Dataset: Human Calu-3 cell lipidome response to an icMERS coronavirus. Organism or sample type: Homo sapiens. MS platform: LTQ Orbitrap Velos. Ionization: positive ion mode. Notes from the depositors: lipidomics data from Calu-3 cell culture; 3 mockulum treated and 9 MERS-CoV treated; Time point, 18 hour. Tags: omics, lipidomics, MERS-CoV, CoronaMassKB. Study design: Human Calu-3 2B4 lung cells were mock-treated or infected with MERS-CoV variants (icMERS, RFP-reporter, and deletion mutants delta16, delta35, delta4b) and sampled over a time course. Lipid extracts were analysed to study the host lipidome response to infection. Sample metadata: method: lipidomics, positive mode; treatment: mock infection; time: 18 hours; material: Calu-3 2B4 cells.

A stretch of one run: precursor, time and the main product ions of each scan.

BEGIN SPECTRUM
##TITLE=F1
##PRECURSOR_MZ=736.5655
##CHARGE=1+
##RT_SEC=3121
# m/z (Th);Int.
183.9867;999
184.9264;462
185.9544;492
186.9857;138
188.0820;30
677.4085;38
END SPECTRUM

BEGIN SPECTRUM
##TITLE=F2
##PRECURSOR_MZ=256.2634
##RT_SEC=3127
# m/z (Th);Int.
88.0996;271
102.1374;146
135.0830;106
178.1475;123
210.2192;77
212.1674;65
220.0838;68
221.2670;345
238.2232;999
239.2505;863
END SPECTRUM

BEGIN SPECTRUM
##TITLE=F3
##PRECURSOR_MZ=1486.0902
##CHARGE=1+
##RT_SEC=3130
# m/z (Th);Int.
125.0002;66
146.9821;999
184.0738;559
198.0895;66
439.2216;59
441.2440;52
549.4877;669
571.4706;697
695.4623;166
754.5313;69
END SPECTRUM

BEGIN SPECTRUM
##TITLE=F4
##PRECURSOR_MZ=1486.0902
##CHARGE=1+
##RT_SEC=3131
# m/z (Th);Int.
549.5855;30
571.4767;190
695.4678;172
746.5803;94
754.5419;999
END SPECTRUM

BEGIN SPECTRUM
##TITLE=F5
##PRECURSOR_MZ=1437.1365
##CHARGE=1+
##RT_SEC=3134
# m/z (Th);Int.
704.8311;34
705.6605;639
719.6780;47
731.9699;29
732.6119;999
746.6152;110
915.6353;993
END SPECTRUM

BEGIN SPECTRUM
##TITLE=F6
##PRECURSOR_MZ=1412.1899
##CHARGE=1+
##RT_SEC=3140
# m/z (Th);Int.
705.6867;925
706.6169;999
707.5767;174
719.6479;34
720.6354;48
888.7115;402
889.6825;640
890.6484;131
END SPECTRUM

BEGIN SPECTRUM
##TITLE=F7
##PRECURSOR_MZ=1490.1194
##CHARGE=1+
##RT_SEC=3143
# m/z (Th);Int.
732.6464;999
746.6947;141
758.0625;57
758.6802;980
772.7019;144
915.6874;66
941.7292;58
1431.1116;64
END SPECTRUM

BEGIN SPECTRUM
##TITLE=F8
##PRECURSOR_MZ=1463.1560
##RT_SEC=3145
# m/z (Th);Int.
705.6025;524
719.7420;36
758.5724;999
772.6787;78
941.6445;935
END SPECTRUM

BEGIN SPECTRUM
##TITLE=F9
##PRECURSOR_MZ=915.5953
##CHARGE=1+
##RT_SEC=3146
# m/z (Th);Int.
104.1069;34
184.0737;999
297.2582;51
315.2684;105
341.3053;133
371.2947;174
389.3048;24
655.5669;123
732.5545;52
END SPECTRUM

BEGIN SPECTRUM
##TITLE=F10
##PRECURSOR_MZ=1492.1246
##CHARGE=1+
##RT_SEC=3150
# m/z (Th);Int.
732.6675;837
733.6681;945
734.6577;350
746.6776;91
747.6581;155
758.6469;772
759.6779;999
760.6664;470
772.6547;120
773.6692;145
END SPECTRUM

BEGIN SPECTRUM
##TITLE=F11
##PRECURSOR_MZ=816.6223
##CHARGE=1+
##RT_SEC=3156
# m/z (Th);Int.
183.9834;397
605.5919;67
629.6531;143
630.6368;195
631.6230;999
675.7163;64
718.5265;143
757.5660;42
758.7348;318
799.6688;46
END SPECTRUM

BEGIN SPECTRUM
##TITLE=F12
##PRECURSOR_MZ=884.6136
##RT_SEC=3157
# m/z (Th);Int.
308.1621;335
498.4401;375
504.3848;506
602.3696;382
629.5355;261
630.3784;442
824.5826;980
825.5143;270
866.4982;999
867.6844;385
END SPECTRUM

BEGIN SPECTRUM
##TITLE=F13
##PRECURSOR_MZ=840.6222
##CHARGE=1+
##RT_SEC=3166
# m/z (Th);Int.
184.1258;30
629.7062;34
641.7162;32
653.6953;78
654.6760;139
655.7098;999
699.8146;20
781.8103;29
782.7083;330
822.8680;52
END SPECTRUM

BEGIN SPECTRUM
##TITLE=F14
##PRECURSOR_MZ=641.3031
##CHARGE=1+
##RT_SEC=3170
# m/z (Th);Int.
249.2109;52
267.1853;602
339.9876;278
621.3377;21
622.1855;24
622.8397;38
624.1561;999
END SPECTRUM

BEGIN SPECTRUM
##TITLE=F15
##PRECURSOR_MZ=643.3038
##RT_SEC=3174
# m/z (Th);Int.
267.1462;317
268.2563;120
269.2603;145
340.0230;65
340.9868;78
342.0146;134
359.3921;41
624.6511;100
626.1478;999
634.9082;24
END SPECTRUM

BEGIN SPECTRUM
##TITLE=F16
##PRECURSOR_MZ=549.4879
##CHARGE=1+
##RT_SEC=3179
# m/z (Th);Int.
121.0221;50
123.0471;42
219.2153;73
237.1642;304
239.1811;218
265.1941;125
293.2536;63
493.3007;999
494.3085;235
531.5676;184
END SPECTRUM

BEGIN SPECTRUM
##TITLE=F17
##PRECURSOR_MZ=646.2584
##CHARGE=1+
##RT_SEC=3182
# m/z (Th);Int.
219.1341;202
270.2595;138
343.2893;158
346.2853;154
360.3132;439
361.3887;428
364.2637;179
627.6298;151
628.7139;999
629.7006;615
END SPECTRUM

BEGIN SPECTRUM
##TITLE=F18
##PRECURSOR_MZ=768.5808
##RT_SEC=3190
# m/z (Th);Int.
183.9744;999
184.9770;225
186.0504;77
585.5873;54
625.5743;21
626.6455;27
627.5560;195
670.5170;136
709.5745;308
750.6420;25
END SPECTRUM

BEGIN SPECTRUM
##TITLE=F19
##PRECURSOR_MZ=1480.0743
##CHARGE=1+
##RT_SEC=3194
# m/z (Th);Int.
720.5645;693
721.6279;999
722.6021;389
735.7061;156
758.6407;728
759.6125;926
760.5845;579
772.7064;119
773.7445;143
1421.2217;107
END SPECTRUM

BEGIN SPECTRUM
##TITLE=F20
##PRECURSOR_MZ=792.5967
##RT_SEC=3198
# m/z (Th);Int.
183.9995;405
605.6608;68
606.6666;112
607.6369;502
649.6127;83
650.6212;411
651.5692;999
652.1951;25
END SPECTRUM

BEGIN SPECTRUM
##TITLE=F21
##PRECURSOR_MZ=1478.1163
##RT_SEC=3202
# m/z (Th);Int.
720.6114;858
732.6675;23
734.6353;122
746.6554;26
758.6062;999
772.6553;135
903.6816;57
941.6724;68
1419.1301;57
END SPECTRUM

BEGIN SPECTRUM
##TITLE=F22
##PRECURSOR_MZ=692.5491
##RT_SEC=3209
# m/z (Th);Int.
184.0736;999
185.0771;201
186.0779;63
692.5529;86
END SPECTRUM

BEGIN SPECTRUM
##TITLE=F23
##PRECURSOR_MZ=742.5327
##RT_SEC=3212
# m/z (Th);Int.
95.0855;33
125.0000;36
146.9821;139
184.0737;999
313.2745;73
314.2778;98
315.2805;53
537.4891;76
559.4702;54
601.5112;123
END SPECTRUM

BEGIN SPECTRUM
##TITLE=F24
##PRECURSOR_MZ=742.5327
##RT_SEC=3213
# m/z (Th);Int.
183.9932;88
559.5331;27
599.5888;100
600.7547;218
601.5609;999
683.5079;211
END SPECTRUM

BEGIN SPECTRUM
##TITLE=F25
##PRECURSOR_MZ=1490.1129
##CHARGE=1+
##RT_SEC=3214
# m/z (Th);Int.
705.7309;23
706.6945;35
732.5712;852
746.6001;139
758.6057;999
772.6146;146
784.6664;74
915.6337;59
941.6804;56
1431.0820;56
END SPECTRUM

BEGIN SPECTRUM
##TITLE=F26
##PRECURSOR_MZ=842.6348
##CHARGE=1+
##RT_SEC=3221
# m/z (Th);Int.
183.9839;344
631.7413;21
655.6293;109
656.7451;166
657.6523;999
783.6287;39
784.6625;165
END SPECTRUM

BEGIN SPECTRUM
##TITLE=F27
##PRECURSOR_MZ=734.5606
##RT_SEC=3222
# m/z (Th);Int.
184.0034;999
184.9813;239
185.9856;102
END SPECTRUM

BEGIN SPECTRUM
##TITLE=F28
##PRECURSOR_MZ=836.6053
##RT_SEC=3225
# m/z (Th);Int.
184.0059;999
184.9733;253
185.9519;68
651.5795;978
738.6808;23
749.6664;33
END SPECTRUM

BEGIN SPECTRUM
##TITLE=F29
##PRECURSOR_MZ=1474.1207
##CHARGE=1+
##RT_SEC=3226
# m/z (Th);Int.
690.6407;726
704.6708;98
716.6625;41
758.7195;41
784.6603;999
798.7323;125
873.7274;42
967.7875;78
1415.1989;55
END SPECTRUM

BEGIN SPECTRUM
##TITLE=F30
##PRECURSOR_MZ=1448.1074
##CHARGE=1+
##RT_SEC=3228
# m/z (Th);Int.
690.6080;802
704.6384;107
758.6077;999
772.6786;149
873.6548;41
941.7090;70
1389.1461;52
END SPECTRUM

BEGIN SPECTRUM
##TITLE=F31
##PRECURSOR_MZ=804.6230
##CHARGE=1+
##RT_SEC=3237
# m/z (Th);Int.
183.9955;23
605.6599;999
649.6134;172
745.5906;106
746.6683;235
END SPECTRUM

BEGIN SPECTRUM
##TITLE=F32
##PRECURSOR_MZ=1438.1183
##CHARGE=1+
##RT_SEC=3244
# m/z (Th);Int.
690.7239;102
691.8148;163
692.7027;999
706.6995;104
746.6963;808
747.6804;149
760.6873;147
875.7267;30
929.7693;108
1379.1498;50
END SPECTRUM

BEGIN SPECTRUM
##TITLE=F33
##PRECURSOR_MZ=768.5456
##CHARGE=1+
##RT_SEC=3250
# m/z (Th);Int.
146.9819;999
184.0735;732
185.0772;50
339.2903;54
340.2932;76
563.5045;501
585.4859;759
627.5265;165
709.4792;254
768.5510;94
END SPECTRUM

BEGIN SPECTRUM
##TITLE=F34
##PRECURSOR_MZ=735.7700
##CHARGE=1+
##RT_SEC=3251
# m/z (Th);Int.
119.0856;58
184.0737;513
185.0772;71
186.0774;49
350.2467;55
361.2741;227
368.3895;999
369.3928;885
376.2623;79
387.2900;387
END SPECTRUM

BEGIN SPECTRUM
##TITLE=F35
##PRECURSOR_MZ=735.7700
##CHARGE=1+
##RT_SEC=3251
# m/z (Th);Int.
350.2309;168
361.2517;62
368.3979;979
369.3771;999
376.2547;256
387.2646;77
718.5554;55
END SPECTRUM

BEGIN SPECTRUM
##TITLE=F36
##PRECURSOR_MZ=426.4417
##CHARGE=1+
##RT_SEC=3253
# m/z (Th);Int.
127.1340;93
212.1630;143
259.2529;271
283.2697;79
296.3390;78
366.0875;237
380.2514;88
408.4101;999
409.4310;634
417.8916;184
END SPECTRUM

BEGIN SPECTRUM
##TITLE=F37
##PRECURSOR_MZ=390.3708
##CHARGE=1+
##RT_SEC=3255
# m/z (Th);Int.
187.8848;13
191.0251;17
191.9129;16
195.0390;13
212.8401;13
261.2494;13
265.2234;16
292.3003;200
297.0322;13
390.3710;999
END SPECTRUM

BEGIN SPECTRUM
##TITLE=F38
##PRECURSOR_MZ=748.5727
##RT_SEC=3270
# m/z (Th);Int.
184.0735;999
185.0771;238
186.0778;98
364.2620;54
385.2742;255
748.5825;22
END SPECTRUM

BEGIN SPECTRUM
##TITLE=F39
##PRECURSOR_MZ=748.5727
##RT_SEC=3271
# m/z (Th);Int.
184.0298;249
185.0168;65
266.3099;32
364.2914;999
385.3202;374
388.2859;23
390.2813;78
563.7021;25
607.6298;34
730.6198;142
END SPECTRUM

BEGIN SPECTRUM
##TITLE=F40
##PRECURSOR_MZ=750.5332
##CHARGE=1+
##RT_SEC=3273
# m/z (Th);Int.
184.0736;999
185.0771;181
186.0778;198
266.2852;75
267.2879;77
364.2613;75
365.2661;79
385.2744;197
386.2774;385
387.2806;313
END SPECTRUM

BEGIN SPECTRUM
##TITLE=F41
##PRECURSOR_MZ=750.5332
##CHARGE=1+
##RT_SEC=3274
# m/z (Th);Int.
183.9885;76
364.2543;792
365.2425;999
366.2377;466
385.2754;208
386.2657;381
387.2544;272
609.5217;55
731.5876;59
732.5671;313
END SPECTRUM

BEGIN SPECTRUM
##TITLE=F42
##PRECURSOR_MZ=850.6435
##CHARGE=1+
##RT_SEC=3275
# m/z (Th);Int.
262.0666;41
566.2997;44
651.6800;999
665.7316;159
729.6337;79
749.6089;155
768.6970;370
791.7878;74
792.7781;99
832.8060;94
END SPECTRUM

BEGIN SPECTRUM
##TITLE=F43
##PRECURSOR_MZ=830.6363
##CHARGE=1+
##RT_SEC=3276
# m/z (Th);Int.
146.9820;348
184.0737;501
246.0895;111
247.0930;46
341.3062;20
515.2521;20
625.5195;177
647.5009;999
771.4941;162
END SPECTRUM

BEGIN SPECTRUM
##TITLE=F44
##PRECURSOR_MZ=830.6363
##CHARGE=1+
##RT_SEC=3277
# m/z (Th);Int.
631.6756;126
647.6046;168
771.5885;999
772.6595;50
END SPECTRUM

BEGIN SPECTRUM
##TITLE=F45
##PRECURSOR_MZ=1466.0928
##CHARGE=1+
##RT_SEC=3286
# m/z (Th);Int.
98.9842;46
124.9999;112
184.0735;999
185.0772;104
186.0780;31
405.3843;20
516.4338;22
706.1368;20
765.3399;21
END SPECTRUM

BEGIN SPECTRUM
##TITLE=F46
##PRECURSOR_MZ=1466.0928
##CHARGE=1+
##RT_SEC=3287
# m/z (Th);Int.
692.6537;159
693.8031;175
718.7054;625
719.6747;999
720.6697;385
732.7063;168
746.6954;412
747.7169;504
748.6725;341
1407.2701;135
END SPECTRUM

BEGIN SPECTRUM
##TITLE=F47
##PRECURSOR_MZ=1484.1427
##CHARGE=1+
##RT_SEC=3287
# m/z (Th);Int.
716.6166;65
717.6852;106
718.6362;999
732.6524;103
766.6126;786
767.6163;101
780.6381;141
901.7087;44
949.7344;86
1425.0935;54
END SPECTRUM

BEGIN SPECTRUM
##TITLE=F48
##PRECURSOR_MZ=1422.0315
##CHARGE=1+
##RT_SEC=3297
# m/z (Th);Int.
364.2549;243
385.2885;126
674.5482;132
704.6536;504
705.7003;179
718.6991;999
719.6675;328
732.6779;120
748.6731;533
749.6993;613
END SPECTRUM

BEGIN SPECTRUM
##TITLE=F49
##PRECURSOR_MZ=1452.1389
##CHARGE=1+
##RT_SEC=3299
# m/z (Th);Int.
716.6382;41
717.8193;77
718.6606;999
732.6829;117
734.6224;655
735.6254;51
748.6646;132
901.7078;32
917.7194;89
1393.1023;46
END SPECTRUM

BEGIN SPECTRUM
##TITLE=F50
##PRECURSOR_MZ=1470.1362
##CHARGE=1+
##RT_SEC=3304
# m/z (Th);Int.
734.5884;729
735.6143;999
736.6038;459
748.6580;88
749.6324;127
750.6279;81
917.6970;30
918.6691;73
919.6588;30
1411.1683;49
END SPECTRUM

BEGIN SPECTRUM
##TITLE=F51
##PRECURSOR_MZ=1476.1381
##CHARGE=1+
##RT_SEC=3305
# m/z (Th);Int.
716.6589;79
734.6351;851
742.6322;999
743.3166;31
748.6693;141
756.6866;146
760.6069;63
917.7533;79
925.7773;50
1417.0938;53
END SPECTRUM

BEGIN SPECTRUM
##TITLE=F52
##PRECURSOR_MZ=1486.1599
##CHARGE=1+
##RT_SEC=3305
# m/z (Th);Int.
718.6104;981
732.6523;138
742.6604;114
744.6367;125
767.9777;86
768.6780;999
782.6399;156
901.6642;63
951.7953;76
1427.2158;68
END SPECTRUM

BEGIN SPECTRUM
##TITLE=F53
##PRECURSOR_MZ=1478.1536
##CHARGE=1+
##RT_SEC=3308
# m/z (Th);Int.
718.6106;999
732.6378;117
734.6335;255
735.7068;75
742.7130;69
743.7148;73
744.6744;359
760.6572;712
774.6469;124
943.6792;98
END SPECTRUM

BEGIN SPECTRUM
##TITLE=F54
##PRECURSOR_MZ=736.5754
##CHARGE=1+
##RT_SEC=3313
# m/z (Th);Int.
124.9999;25
184.0736;999
185.0772;243
186.0779;105
END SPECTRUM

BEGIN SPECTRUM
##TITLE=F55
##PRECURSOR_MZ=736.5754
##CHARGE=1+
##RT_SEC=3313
# m/z (Th);Int.
183.9990;999
185.0072;255
186.0018;116
378.2397;51
END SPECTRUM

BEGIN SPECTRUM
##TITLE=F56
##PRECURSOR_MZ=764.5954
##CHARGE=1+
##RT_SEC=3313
# m/z (Th);Int.
124.9999;85
127.0043;31
184.0737;999
185.0772;419
186.0780;423
187.0815;97
END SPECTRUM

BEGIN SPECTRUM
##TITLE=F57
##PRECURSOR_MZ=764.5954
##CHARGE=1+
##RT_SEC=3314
# m/z (Th);Int.
183.9659;999
184.9947;488
185.9925;424
186.9875;98
188.0187;21
705.5182;141
END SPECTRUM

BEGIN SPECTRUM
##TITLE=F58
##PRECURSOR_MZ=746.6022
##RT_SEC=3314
# m/z (Th);Int.
184.0277;999
185.0113;193
185.9905;66
703.5682;108
END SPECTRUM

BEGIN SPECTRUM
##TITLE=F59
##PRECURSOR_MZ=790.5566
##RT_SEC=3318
# m/z (Th);Int.
146.9823;137
164.0087;69
184.0737;999
261.1736;29
585.5222;114
605.5527;214
607.5067;338
649.5135;71
661.1642;29
731.5008;904
END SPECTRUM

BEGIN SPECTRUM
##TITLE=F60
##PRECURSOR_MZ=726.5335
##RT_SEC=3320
# m/z (Th);Int.
267.2927;21
361.3252;172
362.3380;313
363.3495;190
364.2908;853
365.2910;999
366.2745;441
601.6732;29
707.6417;129
708.6012;306
END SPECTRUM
